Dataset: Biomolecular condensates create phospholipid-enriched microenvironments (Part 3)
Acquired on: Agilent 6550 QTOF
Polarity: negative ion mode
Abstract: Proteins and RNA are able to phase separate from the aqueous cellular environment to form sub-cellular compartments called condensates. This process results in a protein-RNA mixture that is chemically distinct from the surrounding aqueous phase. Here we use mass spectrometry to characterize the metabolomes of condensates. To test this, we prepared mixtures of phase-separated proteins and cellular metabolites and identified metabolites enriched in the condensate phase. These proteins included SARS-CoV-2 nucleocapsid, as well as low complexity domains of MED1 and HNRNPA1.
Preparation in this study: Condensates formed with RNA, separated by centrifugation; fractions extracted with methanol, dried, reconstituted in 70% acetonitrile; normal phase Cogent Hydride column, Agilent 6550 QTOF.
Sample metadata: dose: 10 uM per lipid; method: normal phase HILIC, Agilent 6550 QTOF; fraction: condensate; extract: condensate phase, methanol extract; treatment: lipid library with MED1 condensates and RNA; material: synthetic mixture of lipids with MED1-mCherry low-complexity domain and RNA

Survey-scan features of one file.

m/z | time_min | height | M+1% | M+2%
241.073 | 2.48 | 1.0e5 | 26 | -
82.962 | 2.48 | 5.1e4 | - | -
80.966 | 2.50 | 9.7e5 | - | -
255.088 | 2.50 | 4.6e4 | - | -
497.168 | 2.51 | 1.5e6 | 26 | 11
384.021 | 2.51 | 7.4e5 | 15 | 47
511.183 | 2.51 | 1.1e5 | 33 | 15
388.016 | 2.51 | 5.5e4 | - | -
483.152 | 2.53 | 2.6e5 | 28 | 13
469.136 | 2.53 | 6.2e4 | - | -
413.978 | 2.53 | 5.1e4 | - | -
519.149 | 2.55 | 2.1e5 | 29 | 12
276.138 | 2.55 | 2.0e5 | 16 | -
382.005 | 2.55 | 1.9e5 | 16 | -
184.038 | 2.55 | 4.9e4 | - | -
505.134 | 2.55 | 4.2e4 | - | -
152.003 | 2.56 | 1.1e5 | - | -
260.143 | 2.56 | 8.3e4 | - | -
311.154 | 2.58 | 3.6e5 | 17 | -
809.522 | 2.58 | 9.7e4 | 45 | -
773.534 | 2.58 | 9.4e4 | 46 | -
447.134 | 2.58 | 8.2e4 | - | -
293.184 | 2.58 | 6.4e4 | - | -
534.002 | 2.58 | 6.4e4 | - | -
91.040 | 2.58 | 6.1e4 | - | -
569.273 | 2.58 | 5.9e4 | - | -
721.503 | 2.60 | 3.3e5 | 42 | 10
483.273 | 2.60 | 1.5e5 | 25 | -
483.053 | 2.60 | 9.1e4 | 23 | 47
423.252 | 2.60 | 8.4e4 | 22 | -
747.517 | 2.60 | 6.3e4 | 43 | -
745.502 | 2.60 | 4.7e4 | 42 | -
132.868 | 2.60 | 4.3e4 | - | -
591.059 | 2.63 | 2.1e5 | 25 | 66
184.008 | 2.63 | 1.4e5 | - | -
214.040 | 2.63 | 1.2e5 | - | -
329.163 | 2.63 | 4.2e4 | - | -
683.272 | 2.65 | 3.7e5 | 29 | 12
365.221 | 2.65 | 2.6e5 | 19 | 32
571.291 | 2.66 | 1.7e7 | 30 | 6
427.031 | 2.68 | 4.6e4 | - | -
184.996 | 2.71 | 4.0e5 | 8 | 10
192.052 | 2.73 | 1.9e5 | - | -
554.273 | 2.73 | 1.8e5 | 28 | -
391.225 | 2.73 | 1.3e5 | - | -
188.982 | 2.73 | 7.1e4 | - | -
629.247 | 2.73 | 5.3e4 | - | -
1069.463 | 2.75 | 1.3e5 | 55 | 26
286.970 | 2.75 | 7.5e4 | - | -
166.986 | 2.75 | 6.3e4 | - | -
1013.592 | 2.75 | 5.0e4 | 53 | -
220.989 | 2.75 | 4.9e4 | - | -
230.965 | 2.76 | 8.1e4 | - | -
665.354 | 2.76 | 6.9e4 | 42 | -
1143.587 | 2.78 | 1.0e6 | 56 | 19
249.081 | 2.78 | 6.4e4 | - | -
671.213 | 2.79 | 8.3e4 | - | -
863.381 | 2.81 | 1.8e6 | 38 | 11
89.024 | 2.83 | 1.4e5 | - | -
403.067 | 2.85 | 3.0e5 | 14 | 7
153.869 | 2.85 | 6.4e4 | - | -
155.866 | 2.85 | 4.5e4 | - | -
134.895 | 2.86 | 8.5e5 | - | -
136.892 | 2.86 | 3.0e5 | - | -
135.895 | 2.86 | 9.9e4 | - | -
132.900 | 2.86 | 4.5e4 | - | -
417.072 | 2.88 | 1.3e5 | - | -
789.257 | 2.94 | 1.2e5 | - | -
402.082 | 2.99 | 1.5e5 | - | -
389.049 | 3.01 | 5.8e4 | - | -
790.260 | 3.03 | 4.9e4 | 48 | -
248.974 | 3.09 | 1.1e6 | - | -
392.010 | 3.19 | 2.1e5 | - | -
194.906 | 3.21 | 1.5e5 | - | -
112.986 | 3.23 | 3.4e5 | - | -
162.983 | 3.23 | 5.0e4 | - | -
389.014 | 3.24 | 5.6e4 | - | -
391.009 | 3.27 | 9.2e5 | - | -
68.996 | 3.32 | 6.6e4 | - | -
168.985 | 3.34 | 4.3e4 | - | -
138.985 | 3.36 | 7.3e4 | - | -
393.011 | 3.36 | 6.4e4 | - | -
144.995 | 3.37 | 7.1e4 | - | -
315.041 | 3.39 | 1.6e5 | - | -
194.992 | 3.41 | 4.2e4 | - | -
332.174 | 3.47 | 6.6e4 | - | -
343.995 | 3.56 | 4.9e5 | - | -
94.991 | 3.65 | 3.3e5 | - | -
61.988 | 3.69 | 4.2e4 | - | -
102.020 | 3.80 | 9.9e4 | - | -
125.001 | 3.82 | 1.3e6 | 2 | -
247.093 | 3.85 | 9.7e4 | - | -
273.072 | 3.87 | 7.3e4 | - | -
167.002 | 3.92 | 6.5e4 | - | -
344.998 | 3.97 | 8.3e4 | - | -
114.934 | 4.10 | 5.5e4 | - | -
112.938 | 4.12 | 4.7e5 | - | -
405.027 | 4.15 | 8.6e4 | - | -
155.000 | 4.15 | 6.3e4 | - | -
182.997 | 4.35 | 6.9e4 | - | -
